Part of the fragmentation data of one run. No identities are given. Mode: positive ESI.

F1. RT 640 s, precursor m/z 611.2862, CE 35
195.044 , 14
196.085 , 10
366.256 , 10
367.302 , 9
397.204 , 30
398.229 , 72
399.245 , 91
437.252 , 10
438.281 , 14
448.183 , 21
449.201 , 71
450.182 , 100
578.766 , 13
579.376 , 35

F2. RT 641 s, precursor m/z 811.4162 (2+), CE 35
666.198 , 14
680.240 , 58
680.935 , 18
722.873 , 14
736.751 , 100
737.471 , 37
788.518 , 23
793.612 , 9
1065.532 , 5
1066.465 , 11
1164.455 , 11
1165.475 , 22
1166.487 , 8
1222.481 , 9

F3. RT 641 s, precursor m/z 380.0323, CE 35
311.954 , 100

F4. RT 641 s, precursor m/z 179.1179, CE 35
94.991 , 6
123.131 , 9
133.050 , 77
138.045 , 8
147.099 , 28
151.086 , 43
156.079 , 31
158.037 , 22
161.139 , 100
164.792 , 8
166.996 , 7
170.134 , 16

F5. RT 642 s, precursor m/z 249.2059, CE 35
101.128 , 4
115.087 , 33
117.106 , 12
173.063 , 100
174.965 , 7
231.036 , 12

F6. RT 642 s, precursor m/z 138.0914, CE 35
121.070 , 100

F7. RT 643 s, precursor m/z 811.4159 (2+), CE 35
666.206 , 14
680.242 , 53
680.993 , 13
722.760 , 12
728.020 , 8
736.737 , 100
737.510 , 49
788.341 , 15
789.100 , 7
793.715 , 9
1066.446 , 9
1164.562 , 9
1165.543 , 23
1222.455 , 8

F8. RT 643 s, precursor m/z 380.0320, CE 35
311.932 , 100

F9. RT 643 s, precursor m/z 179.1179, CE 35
119.140 , 6
121.142 , 10
123.116 , 7
125.132 , 9
133.115 , 70
138.084 , 11
147.161 , 12
151.002 , 40
156.012 , 14
158.103 , 15
158.819 , 6
161.150 , 100
162.081 , 6
169.908 , 26

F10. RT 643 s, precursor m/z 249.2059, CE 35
101.123 , 8
115.010 , 31
117.058 , 13
172.995 , 100
175.116 , 12
189.208 , 7
193.143 , 5
203.107 , 7
231.127 , 13

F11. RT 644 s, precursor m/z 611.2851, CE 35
195.063 , 8
196.135 , 9
366.197 , 7
367.216 , 14
370.273 , 8
397.255 , 43
398.191 , 61
399.182 , 92
437.276 , 14
438.283 , 11
448.215 , 25
449.194 , 66
450.204 , 100
579.251 , 40

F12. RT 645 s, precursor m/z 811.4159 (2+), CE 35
666.201 , 9
680.222 , 44
680.973 , 13
722.919 , 14
736.735 , 100
737.508 , 29
788.509 , 19
793.621 , 8
1065.437 , 5
1066.430 , 5
1164.471 , 6
1165.483 , 15
1166.472 , 4
1222.533 , 7

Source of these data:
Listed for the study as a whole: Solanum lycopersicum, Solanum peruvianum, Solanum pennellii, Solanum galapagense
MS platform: LTQ-FT (Thermo Fisher Scientific)
Run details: tissue: fruit; cultivar: LA1777; organism: Solanum habrochaites
Title: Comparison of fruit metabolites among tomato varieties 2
